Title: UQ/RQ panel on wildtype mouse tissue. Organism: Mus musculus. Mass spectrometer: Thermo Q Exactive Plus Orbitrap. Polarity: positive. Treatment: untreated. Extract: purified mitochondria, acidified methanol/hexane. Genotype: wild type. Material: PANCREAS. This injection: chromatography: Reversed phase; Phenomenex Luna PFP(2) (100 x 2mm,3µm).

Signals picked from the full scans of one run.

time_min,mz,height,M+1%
2.37,873.566,3.0e4,-
2.37,882.512,2.4e4,-
2.38,830.573,2.4e4,-
2.38,835.604,5.2e4,-
2.38,820.595,3.0e4,-
2.38,928.611,4.3e4,-
2.38,932.511,2.7e4,-
2.38,797.580,2.5e4,-
2.39,864.548,3.6e4,-
2.40,878.561,4.5e4,-
2.40,928.581,3.9e4,-
2.41,880.486,5.9e4,-
2.41,835.630,5.3e4,-
2.41,890.592,3.0e4,-
2.41,844.624,2.9e4,-
2.42,861.518,5.5e4,-
2.42,809.612,4.5e4,-
2.42,834.258,2.4e4,-
2.43,890.623,3.4e4,-
2.43,864.539,3.0e4,-
2.43,797.568,2.4e4,-
2.43,749.595,4.1e4,-
2.43,957.523,2.8e4,-
2.44,862.531,6.7e4,-
2.44,928.609,4.5e4,-
2.44,809.610,4.3e4,-
2.44,817.670,3.6e4,-
2.44,788.857,2.7e4,-
2.44,848.572,2.5e4,-
2.44,907.597,4.4e4,-
2.44,873.572,2.7e4,-
2.44,611.184,2.4e4,-
2.45,861.521,4.7e4,-
2.45,880.486,5.3e4,-
2.46,890.590,3.6e4,-
2.46,836.214,3.4e4,-
2.46,865.565,2.6e4,-
2.46,844.598,3.0e4,-
2.46,851.566,2.8e4,-
2.47,834.254,2.9e4,-
2.47,802.537,2.3e4,-
2.48,732.576,5.5e4,-
2.48,928.581,4.3e4,-
2.48,854.585,2.7e4,-
2.48,708.497,2.7e4,-
2.49,928.611,4.5e4,-
2.49,822.544,2.8e4,-
2.49,836.283,3.2e4,-
2.49,817.675,2.9e4,-
2.49,749.593,4.9e4,-
2.49,892.480,2.9e4,-
2.49,797.576,2.5e4,-
2.50,844.627,2.5e4,-
2.50,848.574,2.5e4,-
2.50,601.522,2.7e4,-
2.50,863.546,4.7e4,-
2.50,886.544,3.8e4,-
2.51,893.450,3.1e4,-
2.51,901.550,2.4e4,-
2.51,878.561,4.7e4,-
2.51,932.491,2.5e4,-
2.51,890.591,3.7e4,-
2.51,892.453,3.3e4,-
2.52,835.602,5.2e4,-
2.52,816.565,3.9e4,-
2.52,804.558,2.6e4,-
2.53,907.619,5.9e4,-
2.54,817.684,3.1e4,-
2.54,804.561,2.8e4,-
2.54,884.552,2.6e4,-
2.54,708.496,2.7e4,-
2.54,890.620,3.6e4,-
2.54,820.611,2.3e4,-
2.54,942.488,2.8e4,-
2.55,864.525,2.7e4,-
2.55,802.538,6.0e4,-
2.56,852.562,3.3e4,-
2.56,929.572,2.7e4,-
2.56,879.586,2.6e4,-
2.56,829.537,2.5e4,-
2.56,740.543,2.8e4,-
2.56,732.573,6.2e4,-
2.56,820.592,3.7e4,-
2.56,799.544,2.9e4,-
2.56,940.542,2.3e4,-
2.57,836.214,3.2e4,-
2.57,918.545,2.8e4,-
2.57,946.578,2.7e4,-
2.57,878.580,6.5e4,-
2.57,817.671,4.8e4,-
2.57,861.509,4.5e4,-
2.57,864.548,2.5e4,-
2.57,885.550,6.3e4,-
2.58,828.542,5.7e4,-
2.58,820.607,3.5e4,-
2.58,882.511,3.0e4,70
2.58,892.484,3.3e4,-
2.58,851.548,2.6e4,-
2.58,880.513,5.8e4,-
2.58,846.554,3.5e4,-
2.58,733.573,2.7e4,-
2.58,824.552,2.5e4,-
2.58,799.534,3.3e4,-
2.58,863.538,5.0e4,-
2.58,900.556,3.8e4,-
2.58,912.555,3.7e4,-
2.58,884.537,3.5e4,-
2.58,829.557,2.9e4,-
2.59,844.527,3.6e4,-
2.59,802.513,7.5e4,-
2.59,732.561,7.8e4,-
2.59,760.874,5.7e4,-
2.59,734.842,4.1e4,-
2.59,762.887,3.7e4,-
2.59,738.561,2.3e4,-
2.60,861.523,3.4e4,-
2.60,893.469,3.1e4,-
2.60,734.298,3.4e4,-
2.61,788.857,6.5e4,51
2.61,928.765,3.9e4,-
2.61,740.538,3.4e4,-
2.61,932.511,2.7e4,-
2.61,762.223,2.4e4,-
2.61,854.568,2.8e4,-
2.61,879.584,2.4e4,-
2.61,789.921,4.4e4,-
2.61,802.651,4.2e4,-
2.61,890.593,3.1e4,-
2.61,761.300,2.5e4,-
2.62,734.779,3.3e4,-
2.62,903.566,4.1e4,-
2.62,820.606,3.3e4,-
2.62,824.615,3.1e4,-
2.62,848.557,3.1e4,-
2.62,976.774,2.4e4,-
2.62,733.571,3.3e4,-
2.62,868.561,2.8e4,83
2.62,834.239,2.8e4,-
2.62,779.568,2.7e4,-
2.62,929.575,2.7e4,-
2.63,819.588,3.0e4,-
2.63,804.544,5.8e4,-
2.63,852.551,3.6e4,-
2.63,857.584,4.3e4,-
2.63,868.545,3.4e4,-
2.63,933.533,2.6e4,-
2.63,948.738,3.9e4,-
2.63,729.560,2.6e4,-
2.63,742.561,5.4e4,52
2.63,789.314,3.8e4,-
2.63,861.628,3.2e4,-
2.63,946.564,3.0e4,-
2.64,801.554,4.3e4,-
2.64,903.752,3.2e4,-
2.64,858.721,2.5e4,-
2.64,851.558,3.3e4,-
2.64,896.706,3.3e4,-
2.64,949.740,2.4e4,-
2.64,772.520,6.0e4,-
2.64,648.452,4.6e4,-
2.64,760.809,4.0e4,-
2.64,761.876,2.9e4,-
2.65,914.758,2.7e4,-
2.65,740.538,4.2e4,-
2.65,923.727,8.2e4,45
2.65,803.524,7.0e4,-
2.65,860.619,5.4e4,-
2.65,844.532,4.1e4,-
2.65,898.727,3.0e4,-
2.65,866.655,3.0e4,-
2.65,805.550,2.4e4,-
2.65,740.555,4.8e4,-
2.65,830.565,4.6e4,-
2.65,854.577,3.1e4,-
2.65,886.752,2.8e4,-
2.65,864.642,4.5e4,-
2.65,907.597,4.0e4,-
2.65,863.542,3.8e4,-
2.65,869.561,2.5e4,-
2.65,649.451,2.4e4,-
2.66,732.560,7.3e4,-
2.66,773.623,3.2e4,-
2.66,879.578,3.0e4,-
2.67,862.544,6.1e4,-
2.67,831.563,3.0e4,-
2.67,884.747,4.0e4,-
2.67,890.590,2.8e4,-
2.67,801.560,2.6e4,-
2.67,863.530,3.6e4,-
2.67,802.650,4.7e4,-
2.67,952.775,4.6e4,62
2.67,762.225,2.7e4,-
2.67,738.575,2.5e4,-
2.68,817.665,7.4e4,-
2.68,772.617,6.7e4,-
2.68,820.599,3.7e4,-
2.68,912.555,3.3e4,-
2.68,950.757,2.5e4,-
2.68,881.494,7.3e4,-
2.68,857.579,3.3e4,-
2.68,931.512,4.5e4,-
2.68,882.512,3.0e4,-
2.69,750.535,4.8e4,-
2.69,873.569,3.9e4,-
2.70,732.570,6.1e4,-
2.70,600.511,5.7e4,-
2.70,863.542,4.8e4,-
2.70,803.520,3.8e4,-
2.70,929.589,3.0e4,-
2.70,854.566,2.6e4,-
2.70,877.561,6.7e4,-
2.70,788.309,5.2e4,-
2.70,802.652,3.5e4,-
2.70,893.470,2.8e4,85
2.70,943.484,2.5e4,-
2.70,892.481,2.9e4,-
2.71,844.583,2.8e4,-
2.71,873.579,3.0e4,-
2.71,601.514,3.0e4,-
2.71,846.566,2.7e4,-
2.72,907.620,5.1e4,-
2.72,890.593,3.4e4,-
2.72,918.536,2.4e4,-
2.72,799.535,3.0e4,-
2.72,851.569,2.5e4,-
2.72,912.577,4.8e4,-
2.72,893.448,2.6e4,-
2.73,864.547,3.3e4,-
2.73,836.283,3.1e4,-
2.73,854.580,2.4e4,-
2.73,623.502,2.9e4,-
2.73,926.521,3.8e4,-
2.73,822.546,2.7e4,-
2.74,797.580,2.8e4,-
2.74,732.562,6.1e4,-
2.74,946.581,3.0e4,-
2.75,864.528,2.7e4,-
2.75,903.567,4.7e4,-
2.75,802.651,2.7e4,-
2.75,645.521,3.0e4,-
2.76,800.539,3.3e4,-
2.76,879.585,2.4e4,-
2.76,890.591,3.1e4,-
2.76,927.524,2.4e4,-
2.77,957.523,2.8e4,-
2.77,803.541,2.6e4,-
2.77,848.570,2.8e4,-
2.78,886.547,4.8e4,-
2.78,852.551,2.8e4,-
2.79,789.862,2.4e4,-
2.79,645.518,3.4e4,48
2.79,897.491,2.4e4,-
2.79,893.451,3.4e4,-
2.80,760.874,3.9e4,-
2.80,941.481,4.2e4,-
2.80,836.214,3.4e4,-
2.80,836.282,2.8e4,-
2.80,879.584,3.0e4,-
2.80,824.615,2.9e4,-
2.80,802.540,8.2e4,-
2.80,870.551,2.4e4,-
2.81,829.556,3.1e4,-
2.81,601.514,3.0e4,-
2.81,907.612,5.0e4,-
2.81,942.489,2.9e4,-
2.81,912.552,3.6e4,-
2.81,789.862,3.0e4,-
2.82,932.514,2.7e4,-
2.82,901.560,2.4e4,-
2.82,880.486,7.0e4,-
2.82,862.526,6.7e4,75
2.82,834.239,2.8e4,-
2.82,760.874,4.9e4,-
2.82,892.487,3.3e4,-
2.82,762.224,2.4e4,-
2.82,740.547,5.0e4,-
2.82,933.534,2.8e4,-
2.82,708.495,2.8e4,-
2.83,788.857,5.8e4,-
2.83,726.540,3.9e4,-
2.83,866.672,3.3e4,-
2.83,732.562,7.6e4,-
2.83,762.888,3.6e4,-
2.83,931.514,3.8e4,-
2.83,854.572,3.5e4,-
2.83,862.546,5.1e4,-
2.83,820.609,3.8e4,-
2.84,912.558,3.3e4,-
2.84,890.595,2.8e4,-
2.84,732.568,7.7e4,-
2.84,896.481,2.9e4,-
2.84,903.565,5.5e4,-
2.84,879.585,4.7e4,-
2.84,946.565,3.8e4,-
2.84,789.314,3.6e4,-
2.84,820.597,3.4e4,-
2.84,773.622,3.1e4,-
2.84,755.565,2.3e4,-
2.85,697.471,2.8e4,-
2.85,860.514,6.5e4,-
2.85,719.562,7.2e4,-
2.85,861.611,5.0e4,-
2.85,750.550,4.4e4,-
2.85,844.527,5.6e4,-
2.85,931.520,4.8e4,-
2.85,863.544,3.9e4,-
2.85,733.572,3.5e4,-
2.85,676.524,2.5e4,-
2.86,773.527,5.9e4,-
2.86,805.553,4.5e4,-
2.86,918.544,3.5e4,-
2.86,931.507,2.9e4,-
2.86,865.651,2.9e4,-
2.86,721.596,7.2e4,-
2.86,600.505,4.8e4,-
2.86,950.749,3.5e4,-
2.86,882.509,2.9e4,-
2.86,631.508,5.0e4,-
2.86,726.540,3.2e4,-
2.86,608.489,2.6e4,-
2.86,732.561,7.7e4,-
2.86,852.561,6.7e4,-
2.86,734.779,2.3e4,-
2.86,760.874,5.4e4,-
2.86,907.591,4.3e4,-
2.87,751.539,4.4e4,-
2.87,869.554,2.8e4,-
2.87,942.478,2.5e4,-
2.87,632.511,2.4e4,-
2.87,810.912,6.1e4,-
2.87,810.849,4.5e4,-
2.87,789.862,3.3e4,-
2.87,723.494,3.9e4,-
2.87,953.776,2.7e4,-
2.87,678.475,2.5e4,-
2.87,896.707,8.3e4,-
2.87,831.565,4.0e4,-
2.87,851.558,3.9e4,-
2.87,846.557,3.4e4,-
2.88,845.525,3.8e4,-
2.88,741.553,3.4e4,-
2.88,918.550,3.3e4,-
2.88,782.270,3.2e4,-
2.88,865.644,3.0e4,-
2.88,926.519,2.8e4,-
2.88,924.734,6.6e4,-
2.88,862.614,4.8e4,-
2.88,848.557,4.5e4,-
2.88,976.770,2.7e4,-
2.88,773.510,6.2e4,-
2.88,897.708,4.2e4,-
2.88,863.560,3.7e4,-
2.88,755.562,3.5e4,-
2.88,898.724,3.3e4,-
2.88,830.565,7.7e4,-
2.88,649.518,5.7e4,-
2.88,779.557,4.3e4,-
2.88,820.609,3.9e4,-
2.88,974.755,2.5e4,-
2.89,868.552,3.8e4,-
2.89,950.754,4.2e4,-
2.89,697.478,3.5e4,-
2.89,914.756,2.8e4,-
2.89,719.563,7.3e4,-
2.89,607.485,6.3e4,-
2.89,788.857,5.6e4,-
2.89,873.569,4.4e4,-
2.89,844.532,4.2e4,-
2.89,659.459,2.8e4,-
2.89,601.517,2.4e4,-
2.89,618.431,2.3e4,-
2.89,817.664,7.3e4,-
2.89,824.558,5.8e4,-
2.89,650.514,5.7e4,-
2.89,750.531,5.3e4,-
2.89,725.522,4.0e4,-
2.89,789.314,3.5e4,-
2.89,733.571,3.2e4,-
2.89,603.458,2.4e4,-
2.90,722.495,2.4e4,-
2.90,853.565,3.0e4,-
2.90,928.596,2.6e4,-
2.90,864.639,6.1e4,-
2.90,760.873,5.0e4,-
2.90,931.516,3.7e4,-
2.90,870.550,3.2e4,50
2.90,869.553,2.8e4,-
2.90,892.492,2.5e4,-
2.90,879.598,4.6e4,-
2.90,751.537,4.6e4,-
2.90,805.549,4.4e4,-
2.91,631.511,3.8e4,-
2.91,893.466,3.0e4,-
2.91,709.513,2.4e4,-
2.91,734.842,3.3e4,-
2.91,885.748,2.3e4,-
2.91,890.589,3.5e4,-
2.91,866.656,3.4e4,-
2.91,734.779,2.6e4,-
2.91,892.486,3.1e4,-
